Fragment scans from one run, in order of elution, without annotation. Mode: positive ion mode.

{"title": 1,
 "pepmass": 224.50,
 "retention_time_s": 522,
 "peaks": [[91.0548,24.82],[93.0693,26.46],[119.0874,17.97],[120.0807,100.00],[121.0737,41.53],[131.0841,17.55],[135.1192,15.73],[144.0918,15.14],[145.1035,24.46],[149.0232,76.27],[151.1093,17.13],[155.0730,14.59],[159.0679,30.79],[162.0931,17.24],[163.0975,14.87],[165.0537,45.14],[166.0872,19.79],[168.0862,15.17],[184.1132,17.66],[187.0851,14.70],[188.0721,16.08],[203.1450,18.12],[205.1573,70.31],[209.1260,28.52],[212.1039,16.38],[219.1717,16.65],[220.1849,23.49],[222.1151,20.14]]}

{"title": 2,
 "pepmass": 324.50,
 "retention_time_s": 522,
 "peaks": [[73.0263,11.99],[89.0593,87.35],[120.0792,69.53],[131.0719,13.51],[133.0848,100.00],[134.0854,10.15],[152.0636,8.99],[155.0980,15.56],[177.1119,56.30],[178.1150,9.71],[197.9261,9.57],[199.1250,13.72],[221.1381,17.13],[243.1545,9.86],[265.1661,12.66],[275.1414,10.71],[296.1856,11.45],[301.1345,10.97],[307.1477,9.34],[313.1532,37.06],[314.1527,11.46],[315.1343,15.48],[316.1864,9.19],[317.1249,14.16],[317.1598,10.93],[318.1328,9.14],[318.1961,82.91],[318.6957,33.67]]}

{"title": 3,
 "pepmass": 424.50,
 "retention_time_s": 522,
 "peaks": [[89.0578,33.37],[131.0702,18.97],[133.0851,56.49],[149.0231,19.75],[177.1122,24.38],[185.1157,26.46],[190.0949,14.90],[207.0301,28.98],[207.1091,15.43],[221.0816,28.91],[295.1042,25.34],[296.1057,18.51],[297.1077,21.78],[328.1139,15.54],[341.0251,15.30],[376.1978,15.32],[386.1676,16.99],[399.2579,100.00],[400.2691,14.48],[403.1617,28.17],[406.2532,15.22],[409.1859,37.18],[413.2430,50.54],[415.2553,27.10],[417.1935,16.16],[417.2761,14.60],[421.2417,42.90],[422.2488,24.38]]}

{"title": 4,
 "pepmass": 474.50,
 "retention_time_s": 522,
 "peaks": [[89.0595,56.69],[133.0866,84.42],[177.1125,35.99],[221.0823,28.05],[243.1202,24.29],[327.2003,24.21],[341.0204,76.76],[342.0170,21.95],[369.1258,21.50],[371.2254,21.56],[429.0824,51.66],[430.0831,24.17],[435.2513,31.62],[443.7563,22.20],[445.1200,82.37],[446.1193,40.80],[447.1140,29.25],[451.1912,27.03],[453.2132,28.98],[455.2307,22.50],[457.2641,100.00],[457.7650,35.89],[459.2758,55.62],[460.2865,25.44],[461.2940,23.57],[463.1662,22.52],[465.2591,25.59],[465.7803,34.59]]}

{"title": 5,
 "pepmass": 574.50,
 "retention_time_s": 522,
 "peaks": [[133.0859,18.62],[543.3113,25.95],[547.3287,45.36],[548.3395,13.38],[549.3307,11.04],[550.8475,13.38],[551.2098,11.76],[556.3519,17.43],[558.3774,14.44],[560.3217,40.26],[560.7833,11.49],[561.3315,18.79],[562.2393,14.45],[562.3408,23.45],[563.3541,13.89],[563.8602,11.57],[564.3593,100.00],[565.2687,19.84],[565.3652,38.33],[566.2382,12.57],[566.3481,14.60],[567.0267,19.54],[567.3500,19.87],[569.3116,26.27],[570.3551,12.32],[571.3528,16.28],[572.3611,60.01],[572.8610,28.69]]}

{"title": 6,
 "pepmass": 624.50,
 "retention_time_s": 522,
 "peaks": [[89.0599,7.24],[133.0865,16.98],[177.1122,12.21],[221.1385,4.12],[355.0721,7.24],[587.3293,10.57],[591.3610,41.92],[592.3641,18.40],[593.3694,5.70],[603.3816,4.57],[604.0430,4.30],[604.3596,17.55],[605.3510,6.65],[606.3421,7.29],[607.3612,3.88],[608.3870,100.00],[609.3015,4.68],[609.3904,33.40],[610.1824,13.60],[610.3906,14.07],[611.1866,9.00],[612.1804,4.49],[613.3432,33.64],[613.7133,3.90],[614.3468,11.98],[615.3460,4.45],[619.3919,4.52],[622.3755,5.01]]}

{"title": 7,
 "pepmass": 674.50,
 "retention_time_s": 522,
 "peaks": [[89.0598,7.32],[133.0869,19.33],[175.0989,3.14],[177.1133,11.90],[221.1393,4.74],[265.1652,3.62],[309.1915,3.35],[635.3870,49.23],[636.3899,17.70],[637.3872,4.64],[650.3957,5.51],[652.4109,100.00],[653.4146,53.24],[654.4119,20.00],[655.2830,3.33],[655.4075,5.99],[655.7595,4.34],[657.3692,49.53],[658.3743,16.84],[658.9068,3.72],[659.3855,6.41],[660.3972,3.43],[662.4005,3.72],[666.3872,5.39],[668.3921,3.88],[669.3102,21.82],[670.3134,10.28],[671.3043,5.92]]}

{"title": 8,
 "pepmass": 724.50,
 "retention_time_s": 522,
 "peaks": [[133.0861,6.26],[177.1114,4.07],[701.4170,3.95],[702.4173,3.12],[705.4141,3.80],[706.3909,3.24],[708.4218,3.23],[710.4410,7.39],[713.3372,100.00],[714.1953,3.99],[714.3369,28.93],[714.4382,6.59],[715.3371,17.09],[715.4387,3.12],[716.3293,6.43],[719.4072,46.58],[720.4104,22.50],[721.4144,7.51],[722.4269,4.68]]}

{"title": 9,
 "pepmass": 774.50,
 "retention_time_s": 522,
 "peaks": [[752.4490,3.13],[757.3594,100.00],[758.3647,38.65],[759.3650,20.72],[760.3658,7.01],[761.4639,4.41],[764.4527,3.07],[765.4547,3.14],[766.4681,3.19],[766.7996,3.37],[767.1400,3.83],[767.4689,3.24]]}

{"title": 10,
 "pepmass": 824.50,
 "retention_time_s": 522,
 "peaks": [[794.4982,26.93],[798.8199,28.98],[801.3856,100.00],[802.4015,40.48],[803.3809,28.86],[803.4828,35.64],[803.8235,61.38],[804.1572,87.89],[804.4900,84.23],[804.8224,37.04],[805.4756,35.35],[806.4831,31.54],[807.4803,39.18],[808.4945,53.17],[808.8217,28.39],[808.9919,34.11],[809.4915,31.74],[811.4830,34.42],[812.4884,41.26],[813.4858,30.03],[814.4809,28.96],[816.4758,44.38],[817.1461,27.51],[817.4689,35.13],[818.4765,39.01],[819.4860,28.86],[820.4933,26.78],[821.4868,31.32]]}

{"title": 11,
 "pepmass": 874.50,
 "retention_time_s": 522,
 "peaks": [[840.8522,39.11],[841.1816,37.35],[841.5151,42.41],[850.5181,100.00],[851.0264,39.82],[851.5126,37.13],[853.5054,38.60],[854.1780,43.65],[854.4988,39.43],[855.8423,50.63],[856.5251,39.06],[857.5085,38.13],[858.5204,44.65],[861.5131,45.70],[862.5121,54.93],[863.1978,49.54],[863.5233,89.65],[864.0280,47.51],[864.4282,62.55],[864.5129,56.88],[866.5020,47.66],[867.5194,41.21],[868.5104,54.64],[869.5175,62.99],[871.5317,39.65],[872.5307,93.51],[872.8665,92.72],[874.5019,50.20]]}

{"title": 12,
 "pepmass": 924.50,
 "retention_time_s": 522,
 "peaks": [[900.5473,29.49],[901.5331,30.00],[904.5078,72.80],[905.5341,74.76],[906.5305,29.61],[906.8604,29.30],[907.4603,40.01],[908.4728,34.18],[909.2317,28.66],[909.5497,73.93],[909.9060,41.65],[910.2263,52.88],[910.5643,37.89],[910.8546,30.30],[911.5229,38.77],[912.5227,34.62],[913.5322,35.72],[914.5562,47.56],[914.8976,47.83],[915.2332,93.90],[915.5620,100.00],[915.8965,45.34],[916.2277,31.40],[916.5452,34.72],[919.5622,44.70],[920.5488,37.84],[921.5575,31.18],[922.5511,35.18]]}

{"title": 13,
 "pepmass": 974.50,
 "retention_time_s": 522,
 "peaks": [[951.0568,14.26],[951.2405,19.70],[951.4821,100.00],[951.9208,36.50],[952.2504,53.32],[952.4788,44.53],[952.5862,36.79],[952.9257,27.05],[953.2510,18.71],[953.5026,37.55],[956.5903,21.20],[956.9185,16.24],[957.5592,35.79],[958.5515,27.88],[959.5560,39.01],[960.5737,21.77],[961.0840,17.26],[961.5682,16.33],[962.5676,15.56],[963.5662,16.06],[964.5613,17.55],[964.9163,13.87],[965.2543,18.57],[965.5270,20.29],[966.5775,21.55],[968.5703,16.58],[971.5767,13.66],[972.5678,20.40]]}

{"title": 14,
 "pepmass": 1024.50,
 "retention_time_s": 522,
 "peaks": [[988.6017,47.31],[988.9263,49.38],[989.2731,100.00],[989.6129,62.24],[990.2927,57.61],[999.5955,54.43],[1001.0809,53.38],[1001.5510,60.20],[1002.2469,56.57],[1002.5825,83.93],[1004.2549,57.91],[1005.5912,48.83],[1006.0712,63.68],[1006.5937,54.33],[1010.1917,87.61],[1010.5277,54.73],[1011.5881,64.93],[1012.5885,54.63],[1013.5947,57.16],[1014.0720,47.86],[1015.3823,62.79],[1016.5822,77.71],[1017.2712,64.03],[1017.5869,51.49],[1018.6147,84.68],[1021.5848,88.26],[1022.2562,65.32],[1022.5522,66.57]]}

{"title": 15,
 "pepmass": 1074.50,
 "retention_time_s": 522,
 "peaks": [[1050.4686,47.46],[1051.4691,100.00],[1052.1206,26.05],[1052.4757,61.43],[1052.6091,28.49],[1053.0020,42.70],[1053.2462,33.30],[1053.5543,65.38],[1054.6227,84.33],[1054.9794,30.93],[1055.2701,23.14],[1055.5986,59.81],[1056.6434,25.54],[1058.3972,45.29],[1059.3848,63.77],[1060.1443,23.19],[1060.3855,27.37],[1060.5972,36.91],[1061.1135,24.44],[1061.6075,33.96],[1062.9778,41.24],[1064.6346,23.86],[1067.6053,26.95],[1068.6099,43.68],[1069.6237,41.16],[1070.6135,41.31],[1071.2891,33.50],[1071.6060,56.25]]}

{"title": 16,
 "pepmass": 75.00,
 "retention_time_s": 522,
 "peaks": [[53.0008,9.48],[53.0377,7.09],[55.0539,3.62],[56.0475,5.27],[57.0597,3.74],[58.0297,3.81],[59.0488,100.00],[60.0432,11.09],[60.0790,4.62],[61.0331,12.71],[69.0424,28.83],[70.0635,3.61],[72.0433,5.98],[73.0617,4.59]]}

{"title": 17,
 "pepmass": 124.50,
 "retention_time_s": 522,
 "peaks": [[55.0538,5.11],[56.0511,4.97],[58.0656,66.11],[59.0492,11.07],[59.0737,27.64],[65.0384,9.52],[67.0515,6.65],[70.0664,15.67],[71.0509,7.04],[72.0812,6.70],[73.0656,18.85],[77.0364,6.27],[79.0559,4.59],[84.0448,5.40],[84.0814,5.19],[85.0307,5.43],[91.0558,6.10],[103.0551,4.97],[109.0135,4.88],[113.1074,7.62],[114.0668,7.34],[115.0551,4.71],[116.1008,5.07],[118.0872,100.00],[119.0915,5.66],[120.0863,6.52],[121.0315,14.60],[122.0991,5.95]]}

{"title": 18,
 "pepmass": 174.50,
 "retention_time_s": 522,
 "peaks": [[59.0489,20.68],[70.0665,21.63],[73.0660,15.72],[79.0547,28.10],[84.9590,16.16],[89.0627,17.74],[91.0530,16.71],[93.0707,16.85],[103.0416,23.24],[105.0700,21.55],[106.0668,22.05],[109.1028,19.59],[117.0637,22.68],[120.0828,28.74],[131.0812,17.94],[133.0674,19.18],[134.0599,68.41],[135.0453,50.49],[135.1061,18.25],[149.0239,39.60],[156.0412,19.09],[161.1008,15.61],[162.0570,63.77],[162.1143,100.00],[163.0377,23.32],[163.1238,29.08],[170.0972,19.35],[172.1060,19.97]]}

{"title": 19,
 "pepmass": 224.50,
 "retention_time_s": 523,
 "peaks": [[69.0694,18.07],[77.0374,14.06],[91.0543,20.55],[93.0716,21.00],[111.1203,14.47],[119.0838,20.85],[120.0812,95.20],[121.0276,18.18],[121.0924,18.87],[129.1276,15.56],[145.1006,26.17],[149.0238,100.00],[159.0670,32.72],[165.0533,23.04],[166.0887,34.69],[177.0551,16.23],[177.1312,18.18],[188.0696,19.88],[189.1200,21.93],[195.1206,21.78],[205.1594,94.46],[206.1600,23.23],[207.1728,16.42],[213.1810,15.52],[215.1205,24.60],[217.1105,35.39],[219.1759,14.12],[220.1818,39.59]]}

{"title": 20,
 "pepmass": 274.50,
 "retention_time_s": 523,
 "peaks": [[57.0705,3.18],[85.0288,10.78],[121.0273,4.56],[149.0233,100.00],[150.0270,13.29],[201.1134,3.47],[205.0872,5.26],[258.1044,16.10],[259.1100,3.67],[260.1868,18.14]]}

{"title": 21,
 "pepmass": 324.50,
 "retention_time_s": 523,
 "peaks": [[73.0274,10.03],[87.0432,8.93],[89.0586,80.62],[112.8942,8.69],[120.0798,64.55],[124.0797,11.55],[131.0696,9.92],[133.0848,90.87],[134.0901,8.34],[155.0962,18.20],[175.0964,9.53],[177.1114,57.13],[178.1141,7.85],[187.0992,11.96],[199.1257,11.93],[221.1394,21.18],[243.1515,7.98],[265.1666,9.52],[296.1801,10.31],[301.1418,21.33],[309.1969,9.75],[313.1511,26.25],[315.1375,9.84],[316.1762,9.58],[317.1175,9.61],[318.1955,100.00],[318.6970,31.15],[319.1942,10.70]]}

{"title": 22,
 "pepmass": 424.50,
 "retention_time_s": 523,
 "peaks": [[89.0599,53.12],[133.0865,87.16],[147.0649,32.30],[177.1121,24.94],[207.0361,31.84],[211.0975,24.54],[221.0825,30.42],[230.0736,32.74],[273.1233,24.37],[295.1045,37.92],[316.1635,25.20],[327.2044,25.66],[379.2415,26.46],[385.1459,38.92],[399.2546,100.00],[400.2578,30.64],[405.1483,28.39],[407.1738,25.05],[409.1870,58.59],[413.2474,46.26],[414.2575,54.25],[415.2526,83.30],[419.2646,37.33],[420.2147,33.81],[421.1820,24.45],[421.2392,53.52],[421.7433,24.46],[422.2359,36.21]]}

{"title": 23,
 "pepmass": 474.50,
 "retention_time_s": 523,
 "peaks": [[89.0586,59.62],[133.0847,100.00],[147.0647,20.76],[177.1112,49.00],[207.0319,24.27],[221.0829,26.17],[230.0734,20.98],[239.1491,20.63],[243.1204,23.43],[298.0938,21.88],[331.1701,21.75],[341.0165,67.19],[342.0147,23.86],[369.1224,22.95],[429.0858,56.74],[430.0774,20.42],[435.2504,28.86],[445.1187,51.17],[446.1190,35.64],[453.2119,39.89],[455.2447,30.93],[457.2622,80.62],[457.7664,31.18],[459.2712,45.48],[464.1632,22.14],[465.7781,38.99],[466.2772,35.99],[471.7458,20.81]]}

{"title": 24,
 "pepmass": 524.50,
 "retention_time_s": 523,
 "peaks": [[89.0599,28.91],[133.0845,59.72],[147.0642,22.73],[177.1121,25.68],[221.0825,25.32],[281.0500,99.90],[282.0518,39.79],[415.0320,33.91],[494.7961,21.74],[498.2561,31.25],[498.7623,22.36],[499.2690,28.91],[501.2933,37.74],[501.7960,21.22],[502.3077,23.07],[503.1063,40.28],[503.3065,61.82],[504.3007,33.18],[505.1106,24.27],[507.2286,23.14],[509.2317,20.85],[509.8064,34.01],[516.8254,42.02],[517.3271,39.70],[518.3181,39.72],[519.1356,40.89],[520.3293,100.00],[521.3298,28.30]]}

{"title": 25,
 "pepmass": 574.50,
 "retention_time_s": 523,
 "peaks": [[133.0857,26.78],[177.1108,16.16],[543.3000,18.37],[544.3032,18.37],[547.3361,57.47],[548.3365,16.21],[551.3355,19.96],[552.3266,17.00],[555.2753,18.15],[560.3291,50.63],[561.3397,26.88],[562.3452,22.00],[562.6799,15.67],[563.0292,14.86],[563.3544,25.46],[563.8579,14.31],[564.3577,100.00],[565.3541,38.57],[566.3569,17.29],[567.2795,14.99],[567.3593,23.29],[567.6841,13.51],[569.3170,30.66],[570.3530,18.81],[571.3543,23.35],[571.8552,14.95],[572.3630,58.15],[572.8654,47.58]]}

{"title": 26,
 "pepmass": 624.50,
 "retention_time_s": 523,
 "peaks": [[89.0605,6.19],[133.0867,14.75],[177.1128,10.17],[355.0700,9.75],[587.3238,10.82],[591.3586,40.33],[592.3640,15.84],[593.3643,4.32],[602.3539,4.57],[603.3765,4.82],[604.0530,3.62],[604.3571,21.59],[605.3646,7.39],[606.3370,15.77],[606.8331,7.07],[608.3875,100.00],[609.3875,38.13],[610.1837,12.83],[610.3879,10.72],[611.1856,8.05],[612.1815,7.07],[613.3440,32.74],[614.3470,12.07],[617.3184,4.89],[618.3851,4.11],[618.8875,3.86],[619.3875,4.05],[622.3622,9.38]]}

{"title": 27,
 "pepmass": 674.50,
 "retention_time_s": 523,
 "peaks": [[89.0578,8.64],[133.0855,18.14],[175.0978,3.17],[177.1122,11.59],[221.1381,4.36],[265.1648,3.24],[635.3857,49.51],[636.3884,18.58],[637.3894,7.29],[650.3871,5.84],[652.4107,100.00],[653.4146,55.21],[654.4150,18.97],[655.4125,8.66],[656.4085,3.02],[657.3671,49.42],[658.3718,19.40],[659.3876,5.70],[660.3941,3.28],[664.4047,3.01],[666.3806,5.62],[667.4019,3.11],[669.3099,25.02],[670.3125,8.40],[671.3137,5.15]]}

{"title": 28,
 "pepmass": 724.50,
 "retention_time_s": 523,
 "peaks": [[133.0861,7.64],[177.1119,4.32],[701.4153,3.55],[703.4275,3.66],[705.4084,4.88],[706.3955,5.96],[707.4048,3.17],[708.4172,3.63],[710.1868,3.87],[710.4359,8.36],[710.7830,3.56],[711.4395,4.34],[713.3334,100.00],[713.9279,4.13],[714.1863,3.17],[714.3394,33.76],[714.4345,6.30],[714.6924,4.18],[714.9361,3.14],[715.3365,17.11],[715.4344,4.86],[716.3301,5.28],[719.4072,52.44],[720.4097,20.98],[721.4154,10.22],[722.4174,4.17]]}

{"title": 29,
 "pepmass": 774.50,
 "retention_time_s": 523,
 "peaks": [[752.4550,3.51],[757.3619,100.00],[758.3666,39.18],[759.3636,18.58],[760.3638,5.76],[761.4642,3.81],[761.8047,3.38],[767.1390,4.39],[767.4697,3.29]]}

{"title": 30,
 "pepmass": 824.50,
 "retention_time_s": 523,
 "peaks": [[794.4998,52.54],[798.4941,51.37],[798.8322,48.49],[799.4982,44.26],[801.3875,100.00],[803.4913,33.23],[803.8249,85.45],[804.1608,84.77],[804.4842,99.56],[804.8247,36.13],[805.4840,45.83],[806.4932,45.07],[807.4758,42.41],[808.4918,72.80],[808.8331,38.96],[809.5013,38.38],[811.1567,32.98],[811.4843,42.11],[812.4912,38.62],[813.4924,47.49],[814.4797,43.65],[816.4850,67.72],[816.8182,35.99],[817.4776,42.41],[818.4839,41.31],[820.4796,33.86],[821.4891,32.89],[822.4940,33.20]]}

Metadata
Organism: Homo sapiens
Mass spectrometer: TripleTOF 5600+
Method: SWATH positive mode
Material: serum
Clinical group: NASH with hepatocellular carcinoma
Title: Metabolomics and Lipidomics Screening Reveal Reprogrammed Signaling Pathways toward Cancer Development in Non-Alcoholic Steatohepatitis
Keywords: NASH, HCC, Cancer, Metabolomics
